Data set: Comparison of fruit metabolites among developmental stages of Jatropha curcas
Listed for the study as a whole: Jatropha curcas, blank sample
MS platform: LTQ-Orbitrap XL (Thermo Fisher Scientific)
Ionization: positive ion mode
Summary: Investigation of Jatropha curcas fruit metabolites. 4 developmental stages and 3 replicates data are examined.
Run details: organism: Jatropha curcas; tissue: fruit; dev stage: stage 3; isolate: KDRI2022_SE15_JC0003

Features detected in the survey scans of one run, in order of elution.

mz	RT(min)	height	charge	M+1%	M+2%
235.175	48.12	8.3e4	-	-	-
226.159	48.15	1.1e5	1	15	-
353.269	48.34	5.4e4	1	19	-
235.186	48.49	9.2e4	1	15	-
235.176	48.52	9.0e4	-	-	-
235.175	48.59	8.3e4	-	-	-
415.198	48.59	6.2e4	-	-	-
391.285	48.62	2.8e5	-	-	-
235.184	48.62	9.8e4	-	-	-
378.044	48.62	4.6e4	-	-	-
764.545	48.65	7.7e4	-	-	-
392.288	48.71	7.5e4	-	-	-
327.272	48.90	1.3e5	-	-	-
732.555	48.93	4.1e4	-	-	-
686.484	49.17	4.9e4	-	-	-
723.437	49.17	3.9e4	-	-	-
415.225	49.42	6.1e4	-	-	-
378.043	49.48	4.2e4	-	-	-
463.131	49.54	6.5e4	-	-	-
324.290	49.67	7.1e4	1	26	-
235.185	49.79	9.5e4	1	21	-
378.043	49.79	4.7e4	-	-	-
685.481	49.92	1.1e5	-	-	-
235.175	49.95	7.2e4	-	-	-
228.232	50.04	8.9e4	1	15	-
235.176	50.10	1.1e5	-	-	-
355.285	50.19	1.5e5	1	22	-
337.274	50.22	3.3e5	1	19	-
961.845	50.22	2.1e5	1	72	21
649.559	50.22	1.6e5	1	43	11
702.508	50.25	2.5e5	1	37	11
205.106	50.25	4.3e4	-	-	-
235.185	50.28	1.1e5	1	20	-
708.466	50.28	4.2e4	-	-	-
534.937	50.43	5.2e4	-	-	-
625.577	50.43	3.8e4	1	46	-
885.792	50.46	1.5e5	1	52	-
1014.793	50.46	1.4e5	1	64	28
997.767	50.46	1.2e5	1	64	20
228.196	50.46	1.1e5	1	13	-
756.555	50.46	8.9e4	1	44	-
1310.053	50.46	8.1e4	1	87	40
1098.887	50.46	7.0e4	1	70	24
650.627	50.46	5.3e4	1	46	-
267.268	50.46	4.9e4	1	20	-
1019.749	50.46	4.4e4	1	71	-
1040.809	50.46	4.2e4	1	71	33
625.276	50.49	1.1e5	-	-	-
573.489	50.49	1.0e5	1	45	-
937.863	50.49	1.0e5	1	68	24
707.463	50.49	9.2e4	-	-	-
666.604	50.49	7.0e4	1	46	-
643.589	50.52	1.1e5	1	44	11
808.653	50.52	3.7e4	1	48	-
432.238	50.55	5.8e4	-	-	-
378.042	50.55	5.3e4	-	-	-
235.186	50.58	8.9e4	1	15	-
235.175	50.58	8.8e4	-	-	-
882.672	50.58	3.8e4	-	-	-
1121.644	50.58	3.7e4	-	-	-
468.390	50.61	4.4e4	1	24	-
424.364	50.70	5.8e4	1	27	-
102.092	50.76	4.3e5	-	-	-
235.189	50.76	3.8e4	-	-	-
363.311	50.82	5.8e4	1	19	-
380.338	50.85	5.8e4	1	18	-
378.046	50.94	4.1e4	-	-	-
319.285	50.96	4.1e4	-	-	-
235.176	51.11	7.2e4	-	-	-
675.369	51.22	3.8e4	1	50	-
171.149	51.25	1.5e5	-	-	-
311.314	51.25	1.1e5	-	-	-
693.380	51.25	1.0e5	1	48	13
675.677	51.28	7.2e4	-	-	-
338.352	51.33	8.6e4	1	19	-
338.332	51.33	5.9e4	1	24	-
310.311	51.36	4.7e5	-	-	-
962.913	51.42	5.0e4	1	62	-
338.334	51.45	7.2e4	-	-	-
650.627	51.45	7.2e4	1	44	-
336.327	51.56	5.4e4	-	-	-
438.379	51.59	3.9e4	1	20	-
171.149	51.62	1.8e5	-	-	-
344.316	51.62	6.8e4	1	19	-
378.044	51.64	6.2e4	-	-	-
102.092	51.70	4.0e5	-	-	-
614.485	51.70	4.1e4	-	-	-
1287.174	51.73	8.1e4	-	-	-
171.149	51.79	1.7e5	-	-	-
170.097	51.79	1.1e5	-	-	-
102.092	51.87	3.0e5	-	-	-
280.264	51.90	1.4e5	1	19	-
337.238	51.93	4.2e4	1	21	-
104.107	51.99	5.2e4	-	-	-
570.458	51.99	4.0e4	1	39	-
235.176	52.02	9.4e4	-	-	-
526.432	52.08	4.1e4	-	-	-
102.092	52.23	3.1e5	-	-	-
607.265	52.23	6.9e4	-	-	-
482.406	52.26	4.4e4	-	-	-
336.327	52.35	1.8e5	1	22	-
235.186	52.35	9.9e4	-	-	-
235.191	52.35	3.8e4	-	-	-
378.043	52.41	6.3e4	-	-	-
1288.176	52.41	4.6e4	-	-	-
554.177	52.50	5.5e4	1	38	30
371.102	52.50	4.0e4	1	29	-
607.292	52.59	1.2e5	1	34	-
607.263	52.59	8.6e4	1	35	-
650.628	52.77	4.8e4	1	42	-
102.128	52.80	1.8e5	-	-	-
699.597	52.83	3.2e5	1	42	8
102.092	52.83	2.8e5	-	-	-
1286.171	52.83	8.6e4	-	-	-
773.616	52.83	5.6e4	1	46	-
686.639	52.83	5.4e4	-	-	-
235.175	52.86	1.0e5	-	-	-
829.708	52.86	6.3e4	1	63	-
363.290	52.86	5.2e4	1	25	-
439.306	52.92	5.6e4	1	35	-
376.046	53.02	4.1e4	-	-	-
235.175	53.15	1.0e5	-	-	-
311.995	53.21	6.5e4	-	-	-
235.169	53.21	4.6e4	1	14	-
282.222	53.24	5.6e4	1	29	-
235.186	53.39	9.7e4	-	-	-
352.322	53.42	9.3e4	1	23	-
685.636	53.48	1.1e5	-	-	-
653.573	53.51	3.7e4	-	-	-
235.175	53.71	1.1e5	-	-	-
1072.310	53.83	4.7e4	1	99	-
235.185	53.89	1.5e5	1	9	-
376.027	53.99	3.9e4	-	-	-
380.042	54.02	4.5e4	-	-	-
235.176	54.05	1.3e5	-	-	-
235.192	54.08	4.1e4	-	-	-
102.092	54.34	2.6e5	-	-	-
102.128	54.34	1.8e5	-	-	-
235.175	54.46	1.1e5	-	-	-
235.189	54.52	5.7e4	-	-	-
235.188	54.67	7.4e4	-	-	-
235.176	54.90	1.2e5	-	-	-
235.184	54.93	1.3e5	-	-	-
376.046	54.93	4.3e4	-	-	-
235.186	55.05	1.2e5	-	-	-
376.027	55.05	3.9e4	-	-	-
365.269	55.11	1.3e5	1	24	-
628.196	55.23	4.2e4	1	42	32
376.028	55.26	4.1e4	-	-	-
102.092	55.44	2.3e5	-	-	-
380.042	55.47	4.1e4	-	-	-
235.176	55.53	1.1e5	-	-	-
376.031	55.65	4.8e4	-	-	-
378.043	55.86	6.6e4	-	-	-
235.186	55.92	1.4e5	1	8	-
376.047	55.92	4.8e4	1	16	-
102.092	55.98	2.2e5	-	-	-
235.170	55.98	4.5e4	-	-	-
235.186	56.20	1.1e5	-	-	-
235.187	56.20	7.3e4	-	-	-
256.264	56.22	4.1e5	1	18	-
235.175	56.26	1.1e5	-	-	-
236.178	56.29	8.8e4	1	16	-
380.042	56.29	4.3e4	-	-	-
308.001	56.35	2.0e5	-	-	-
102.091	56.38	2.3e5	-	-	-
309.998	56.38	1.9e5	-	-	-
235.177	56.41	1.1e5	-	-	-
708.513	56.41	5.7e4	-	-	-
378.047	56.47	5.2e4	-	-	-
376.048	56.47	4.6e4	-	-	-
376.050	56.47	3.9e4	-	-	-
235.186	56.50	1.2e5	1	15	-
663.455	56.56	1.4e5	1	48	-
897.629	56.56	4.8e4	1	74	23
235.185	56.59	1.3e5	-	-	-
593.277	56.59	4.0e4	1	41	-
132.102	56.77	5.1e4	-	-	-
235.188	56.77	4.9e4	-	-	-
235.194	56.77	4.6e4	1	16	-
621.272	56.83	2.2e5	-	-	-
235.187	56.86	1.1e5	-	-	-
764.539	56.89	1.9e5	-	-	-
101.071	56.89	6.0e4	-	-	-
116.107	56.92	2.2e5	-	-	-
